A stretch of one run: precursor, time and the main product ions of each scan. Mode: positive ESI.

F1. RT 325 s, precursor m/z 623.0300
x=269.9380 y=11.2; x=289.9441 y=13.4; x=331.9553 y=22.2; x=351.9614 y=16.2; x=393.9722 y=42.2; x=413.9783 y=26.5; x=415.9744 y=23.1; x=455.9893 y=32.7; x=475.9960 y=42.3; x=477.9915 y=56.6; x=540.0093 y=100.0; x=541.0115 y=14.2; x=558.0197 y=46.3; x=623.0342 y=42.6

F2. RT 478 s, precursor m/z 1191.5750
x=155.0927 y=14.3; x=277.1182 y=8.2; x=382.1862 y=5.0; x=399.2134 y=55.7; x=1191.5798 y=100.0

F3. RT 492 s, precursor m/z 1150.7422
x=86.0959 y=89.3; x=136.0753 y=100.0; x=213.1590 y=44.1; x=326.2429 y=17.8

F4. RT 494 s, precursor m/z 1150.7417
x=86.0963 y=83.9; x=136.0752 y=100.0; x=185.1642 y=33.5; x=213.1598 y=43.7; x=326.2438 y=19.2; x=1145.2355 y=6.7

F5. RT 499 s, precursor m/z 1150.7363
x=86.0961 y=100.0; x=136.0753 y=99.1; x=185.1641 y=35.7; x=213.1599 y=36.1

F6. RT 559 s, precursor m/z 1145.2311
x=152.0703 y=2.6; x=226.1173 y=3.5; x=277.1183 y=24.9; x=282.1813 y=5.4; x=380.1836 y=8.3; x=474.1865 y=52.1; x=616.2991 y=8.2; x=1145.2347 y=100.0

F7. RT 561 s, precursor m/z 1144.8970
x=70.0649 y=2.1; x=226.1187 y=4.0; x=249.1234 y=11.5; x=277.1184 y=24.7; x=390.2042 y=9.6; x=474.1870 y=60.6; x=503.2141 y=6.1; x=616.2997 y=8.7; x=1108.5602 y=8.6; x=1144.8994 y=100.0

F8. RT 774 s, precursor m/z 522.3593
x=86.0965 y=10.8; x=124.9999 y=8.8; x=184.0732 y=100.0; x=236.1494 y=27.2; x=522.3644 y=22.1

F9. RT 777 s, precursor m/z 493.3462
x=104.1069 y=53.4; x=116.1068 y=36.3; x=184.0732 y=100.0; x=196.0725 y=6.3; x=493.3418 y=5.1

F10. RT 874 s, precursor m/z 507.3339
x=86.0963 y=12.3; x=104.1067 y=100.0; x=124.9995 y=10.8; x=184.0732 y=40.0

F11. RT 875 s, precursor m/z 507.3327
x=86.0960 y=12.7; x=104.1067 y=100.0; x=124.9994 y=11.6; x=184.0730 y=39.6

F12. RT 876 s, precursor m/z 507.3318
x=86.0961 y=11.8; x=104.1066 y=100.0; x=124.9995 y=11.9; x=184.0730 y=39.2

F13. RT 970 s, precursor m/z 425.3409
x=85.0281 y=100.0; x=95.0859 y=6.2

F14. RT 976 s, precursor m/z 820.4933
x=86.0961 y=4.5; x=111.0434 y=2.5; x=137.0596 y=12.1; x=146.9812 y=2.3; x=184.0729 y=100.0; x=249.1852 y=9.0; x=277.1798 y=39.8; x=411.3261 y=6.2; x=802.4850 y=6.0; x=820.4936 y=18.2

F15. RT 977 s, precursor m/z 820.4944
x=86.0959 y=4.9; x=125.0001 y=2.7; x=137.0591 y=19.0; x=184.0733 y=100.0; x=249.1844 y=12.2; x=277.1798 y=56.8; x=617.4753 y=8.4; x=802.4853 y=9.2; x=820.4958 y=24.0

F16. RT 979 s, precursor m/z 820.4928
x=86.0964 y=4.2; x=111.0435 y=5.0; x=137.0592 y=22.7; x=184.0725 y=100.0; x=249.1842 y=19.5; x=277.1787 y=85.8; x=617.4769 y=10.4; x=802.4838 y=12.0; x=820.4929 y=34.4

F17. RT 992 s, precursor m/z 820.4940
x=95.0860 y=3.1; x=111.0429 y=4.6; x=137.0591 y=27.5; x=184.0728 y=65.5; x=203.1800 y=4.4; x=231.1741 y=12.6; x=249.1847 y=19.6; x=277.1793 y=100.0; x=341.3049 y=12.7; x=351.2173 y=6.4; x=617.4766 y=14.2; x=635.4859 y=9.5; x=802.4844 y=16.7; x=820.4931 y=42.5

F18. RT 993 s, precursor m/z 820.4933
x=111.0433 y=4.4; x=137.0594 y=30.2; x=138.0629 y=2.7; x=184.0732 y=66.7; x=203.1790 y=4.9; x=231.1739 y=13.7; x=249.1847 y=19.6; x=277.1794 y=100.0; x=341.3046 y=12.8; x=351.2167 y=6.5; x=617.4773 y=15.6; x=635.4872 y=10.1; x=802.4850 y=14.6; x=820.4946 y=43.4

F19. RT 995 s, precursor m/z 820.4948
x=111.0436 y=4.3; x=137.0596 y=28.8; x=184.0730 y=81.4; x=203.1803 y=5.4; x=231.1738 y=10.8; x=249.1844 y=22.2; x=277.1796 y=100.0; x=341.3055 y=13.7; x=351.2172 y=5.9; x=364.2122 y=5.3; x=617.4768 y=13.5; x=635.4861 y=8.6; x=802.4861 y=15.0; x=820.4948 y=43.8

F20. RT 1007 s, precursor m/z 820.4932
x=86.0964 y=3.5; x=104.1068 y=2.3; x=137.0594 y=11.0; x=146.9815 y=2.2; x=184.0730 y=100.0; x=249.1857 y=7.5; x=277.1798 y=33.6; x=341.3048 y=4.8; x=364.2113 y=2.6; x=617.4780 y=4.7; x=635.4865 y=4.4; x=802.4863 y=5.5; x=818.6013 y=3.8; x=820.4967 y=17.1

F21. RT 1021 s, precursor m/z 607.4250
x=95.0848 y=39.3; x=121.1011 y=36.5; x=133.1008 y=36.8; x=147.1163 y=28.3; x=161.1321 y=47.1; x=184.0726 y=43.1; x=333.2417 y=100.0

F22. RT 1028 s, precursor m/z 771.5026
x=74.0593 y=2.7; x=86.0957 y=3.5; x=104.1073 y=3.7; x=109.1007 y=3.3; x=119.0847 y=4.2; x=133.0997 y=4.3; x=161.1321 y=6.4; x=184.0726 y=100.0; x=241.1939 y=5.2; x=259.2052 y=6.5; x=333.2411 y=17.1; x=344.3509 y=20.7; x=609.4473 y=5.1; x=753.4909 y=3.6

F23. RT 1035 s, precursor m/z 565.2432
x=107.0848 y=3.9; x=121.1002 y=8.8; x=135.1159 y=5.2; x=420.2280 y=6.5; x=452.2225 y=6.2; x=503.2430 y=14.5; x=521.2540 y=10.9; x=565.2416 y=100.0

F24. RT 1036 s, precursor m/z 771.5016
x=86.0957 y=3.0; x=104.1069 y=3.2; x=119.0849 y=2.9; x=124.9989 y=3.3; x=133.1008 y=3.2; x=161.1318 y=4.5; x=173.1325 y=2.9; x=184.0729 y=100.0; x=241.1941 y=3.6; x=259.2061 y=5.0; x=333.2417 y=15.8; x=344.3527 y=10.1; x=609.4482 y=5.6; x=753.4914 y=2.7

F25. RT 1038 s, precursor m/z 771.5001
x=86.0963 y=3.2; x=104.1065 y=3.0; x=119.0853 y=3.1; x=124.9993 y=3.4; x=133.1001 y=3.1; x=147.1170 y=2.6; x=161.1322 y=5.0; x=184.0727 y=100.0; x=241.1944 y=3.6; x=259.2040 y=4.8; x=333.2420 y=14.8; x=344.3513 y=9.2; x=609.4490 y=5.3; x=753.4895 y=2.6

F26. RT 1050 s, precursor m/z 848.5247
x=104.1064 y=3.5; x=111.0437 y=4.4; x=137.0597 y=22.5; x=184.0728 y=69.8; x=231.2094 y=4.6; x=259.2043 y=10.3; x=277.2162 y=23.9; x=305.2106 y=100.0; x=341.3047 y=14.1; x=379.2482 y=6.6; x=645.5073 y=16.4; x=663.5179 y=10.4; x=830.5145 y=16.3; x=848.5258 y=58.1

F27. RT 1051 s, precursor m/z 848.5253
x=104.1071 y=4.5; x=111.0439 y=4.3; x=137.0593 y=27.0; x=184.0729 y=55.1; x=193.1232 y=3.7; x=259.2061 y=10.3; x=277.2161 y=21.0; x=305.2108 y=100.0; x=341.3043 y=14.3; x=379.2484 y=7.7; x=645.5072 y=14.5; x=663.5178 y=10.4; x=830.5145 y=16.4; x=848.5258 y=48.8

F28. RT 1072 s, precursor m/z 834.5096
x=95.0846 y=2.2; x=111.0434 y=4.6; x=137.0592 y=22.5; x=184.0732 y=55.8; x=203.1791 y=4.2; x=231.1738 y=11.3; x=249.1852 y=19.2; x=277.1797 y=100.0; x=617.4759 y=13.7; x=649.5011 y=11.9; x=802.4841 y=11.0; x=834.5096 y=44.2

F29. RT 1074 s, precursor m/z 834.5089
x=111.0435 y=3.9; x=137.0590 y=22.2; x=175.1117 y=2.1; x=184.0729 y=44.6; x=203.1795 y=4.2; x=231.1733 y=8.8; x=249.1841 y=20.7; x=277.1791 y=100.0; x=341.3059 y=5.5; x=351.2182 y=3.4; x=617.4764 y=10.5; x=649.5018 y=10.9; x=802.4835 y=9.7; x=834.5098 y=41.5

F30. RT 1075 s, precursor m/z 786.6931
x=74.0592 y=13.5; x=104.1061 y=3.8; x=184.0728 y=58.2; x=344.3518 y=100.0

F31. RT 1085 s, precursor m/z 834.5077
x=111.0436 y=3.7; x=137.0590 y=21.8; x=184.0729 y=34.3; x=203.1791 y=3.5; x=231.1739 y=9.1; x=249.1842 y=18.6; x=277.1795 y=100.0; x=341.3035 y=6.1; x=351.2172 y=3.7; x=364.2117 y=6.6; x=617.4769 y=12.4; x=649.5021 y=10.8; x=802.4854 y=9.7; x=834.5103 y=42.3

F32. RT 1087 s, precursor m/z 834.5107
x=111.0434 y=3.3; x=137.0592 y=22.1; x=184.0727 y=41.6; x=203.1798 y=4.0; x=231.1741 y=9.7; x=249.1851 y=18.5; x=277.1793 y=100.0; x=341.3046 y=5.6; x=351.2158 y=4.3; x=364.2113 y=5.3; x=617.4767 y=11.7; x=649.5026 y=11.3; x=802.4850 y=9.6; x=834.5105 y=42.1

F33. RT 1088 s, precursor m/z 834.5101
x=111.0432 y=3.2; x=137.0591 y=21.3; x=184.0725 y=38.8; x=203.1792 y=3.9; x=231.1738 y=10.8; x=249.1846 y=19.4; x=277.1790 y=100.0; x=341.3049 y=6.2; x=351.2151 y=3.6; x=364.2115 y=6.0; x=617.4776 y=12.0; x=649.5019 y=11.5; x=802.4845 y=8.9; x=834.5104 y=40.5

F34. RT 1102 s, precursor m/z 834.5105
x=86.0963 y=3.2; x=104.1062 y=3.7; x=111.0442 y=3.8; x=137.0592 y=22.7; x=184.0731 y=84.2; x=249.1846 y=19.6; x=277.1797 y=100.0; x=341.3056 y=5.0; x=617.4767 y=12.2; x=649.5029 y=11.6; x=802.4877 y=10.7; x=832.5743 y=6.6; x=834.5107 y=42.3

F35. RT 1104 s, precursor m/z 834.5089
x=111.0436 y=4.4; x=137.0596 y=21.7; x=184.0730 y=100.0; x=203.1792 y=3.6; x=249.1847 y=19.7; x=277.1795 y=98.4; x=344.3517 y=6.4; x=617.4770 y=12.5; x=649.5041 y=11.5; x=802.4875 y=7.9; x=832.5720 y=7.1; x=834.5105 y=42.7

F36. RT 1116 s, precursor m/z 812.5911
x=86.0961 y=4.4; x=104.1066 y=19.9; x=184.0728 y=100.0; x=196.0727 y=6.0; x=812.5866 y=33.3

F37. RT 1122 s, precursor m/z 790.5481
x=86.0960 y=3.0; x=137.0592 y=5.2; x=184.0727 y=100.0; x=249.1848 y=4.5; x=277.1792 y=19.0; x=788.6155 y=3.1; x=790.5525 y=17.4

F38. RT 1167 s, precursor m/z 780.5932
x=104.1066 y=3.7; x=184.0732 y=100.0; x=236.1493 y=7.1; x=524.3587 y=8.2; x=762.5884 y=18.2; x=780.5958 y=25.7

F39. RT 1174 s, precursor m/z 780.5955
x=86.0964 y=4.9; x=184.0732 y=100.0; x=236.1492 y=16.1; x=474.3788 y=10.5; x=524.3581 y=17.5; x=762.5875 y=33.4; x=780.5980 y=36.3

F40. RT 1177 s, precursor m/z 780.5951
x=104.1071 y=4.6; x=184.0729 y=100.0; x=236.1488 y=14.6; x=474.3783 y=10.6; x=524.3582 y=15.7; x=762.5859 y=34.5; x=780.5961 y=36.5

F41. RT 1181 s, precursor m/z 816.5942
x=104.1066 y=35.0; x=132.1013 y=13.1; x=184.0731 y=100.0; x=814.6262 y=4.2; x=816.5948 y=41.5

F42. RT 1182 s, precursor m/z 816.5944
x=104.1068 y=48.7; x=132.1017 y=16.4; x=184.0731 y=100.0; x=798.5867 y=6.5; x=814.5722 y=3.8; x=816.5969 y=55.6

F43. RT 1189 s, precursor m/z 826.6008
x=104.1069 y=17.7; x=132.1021 y=7.3; x=184.0732 y=100.0; x=824.6494 y=8.0; x=826.6027 y=29.6

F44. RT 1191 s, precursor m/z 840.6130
x=86.0961 y=4.4; x=104.1068 y=26.7; x=132.1016 y=9.0; x=184.0732 y=100.0; x=341.3060 y=2.1; x=655.5652 y=11.2; x=838.6302 y=10.6; x=840.6182 y=51.3

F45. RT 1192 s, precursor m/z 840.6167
x=86.0963 y=4.4; x=104.1066 y=26.7; x=132.1017 y=8.9; x=184.0731 y=100.0; x=655.5654 y=11.1; x=838.6313 y=11.2; x=840.6185 y=53.2

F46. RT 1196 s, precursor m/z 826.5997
x=86.0958 y=4.2; x=104.1064 y=28.9; x=132.1012 y=11.2; x=184.0727 y=100.0; x=824.6470 y=7.0; x=826.6006 y=51.7

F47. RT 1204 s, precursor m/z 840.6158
x=86.0962 y=3.9; x=104.1067 y=27.0; x=132.1011 y=9.9; x=184.0730 y=100.0; x=655.5643 y=11.1; x=838.6291 y=10.9; x=840.6173 y=54.9

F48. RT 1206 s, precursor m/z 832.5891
x=104.1068 y=58.1; x=132.1016 y=37.4; x=184.0731 y=88.4; x=276.1439 y=6.8; x=348.1649 y=8.2; x=404.2256 y=2.0; x=472.3625 y=5.3; x=624.4464 y=4.5; x=626.4245 y=3.9; x=666.4587 y=6.3; x=706.4899 y=6.1; x=746.5179 y=4.6; x=786.5504 y=4.8; x=832.5913 y=100.0

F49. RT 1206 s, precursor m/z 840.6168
x=86.0958 y=4.6; x=104.1067 y=27.2; x=132.1014 y=10.9; x=184.0731 y=100.0; x=655.5653 y=10.0; x=838.6293 y=11.3; x=840.6178 y=53.1

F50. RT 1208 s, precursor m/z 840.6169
x=86.0960 y=3.4; x=104.1067 y=26.2; x=132.1019 y=9.3; x=184.0729 y=100.0; x=655.5652 y=9.6; x=838.6299 y=9.0; x=840.6184 y=47.4

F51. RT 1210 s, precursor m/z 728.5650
x=104.1069 y=92.6; x=132.1019 y=24.1; x=178.1081 y=4.5; x=276.2714 y=5.2; x=728.5662 y=100.0

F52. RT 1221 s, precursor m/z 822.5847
x=104.1066 y=100.0; x=132.1015 y=33.9; x=184.0727 y=53.7; x=820.5684 y=13.2; x=822.5842 y=98.9

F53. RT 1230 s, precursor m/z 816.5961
x=104.1068 y=100.0; x=132.1016 y=37.0; x=184.0733 y=31.2; x=305.2123 y=5.9; x=798.5874 y=9.6; x=814.5831 y=14.4; x=816.5960 y=96.8

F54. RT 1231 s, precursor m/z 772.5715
x=104.1068 y=71.6; x=132.1020 y=22.0; x=184.0735 y=100.0; x=770.5573 y=5.5; x=772.5695 y=69.1

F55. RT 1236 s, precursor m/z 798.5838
x=86.0964 y=4.2; x=104.1068 y=29.2; x=132.1019 y=9.0; x=184.0733 y=100.0; x=796.6177 y=12.5; x=798.5855 y=28.4

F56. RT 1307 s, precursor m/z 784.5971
x=86.0959 y=3.8; x=184.0738 y=100.0; x=236.1499 y=13.2; x=522.3808 y=5.8; x=784.6057 y=41.9

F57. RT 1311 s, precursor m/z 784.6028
x=86.0964 y=3.4; x=184.0735 y=100.0; x=236.1497 y=18.9; x=498.3804 y=5.6; x=520.3657 y=8.4; x=522.3784 y=8.0; x=784.6065 y=69.1

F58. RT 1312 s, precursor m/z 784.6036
x=86.0964 y=4.5; x=184.0738 y=100.0; x=236.1493 y=23.8; x=498.3812 y=7.5; x=520.3632 y=9.6; x=784.6060 y=63.3

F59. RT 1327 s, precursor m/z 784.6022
x=86.0967 y=3.5; x=184.0734 y=100.0; x=236.1501 y=10.5; x=784.6036 y=38.7

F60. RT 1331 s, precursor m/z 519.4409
x=81.0697 y=5.1; x=109.0650 y=3.2; x=111.0439 y=11.5; x=125.0605 y=3.6; x=137.0596 y=100.0; x=138.0636 y=8.2; x=161.0959 y=4.1; x=175.1124 y=4.0; x=203.1781 y=6.2; x=231.1746 y=7.9; x=249.1855 y=5.7; x=264.2685 y=44.4; x=277.1799 y=93.3; x=282.2787 y=4.1

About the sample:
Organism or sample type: Orbicella faveolata
Acquired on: impact II
Preparation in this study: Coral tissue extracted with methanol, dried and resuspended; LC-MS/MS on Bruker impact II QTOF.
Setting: ECA
Time: Fall
Health: healthy (SCTLD absent)
Treatment: epoxy
Material: coral tissue extract
Data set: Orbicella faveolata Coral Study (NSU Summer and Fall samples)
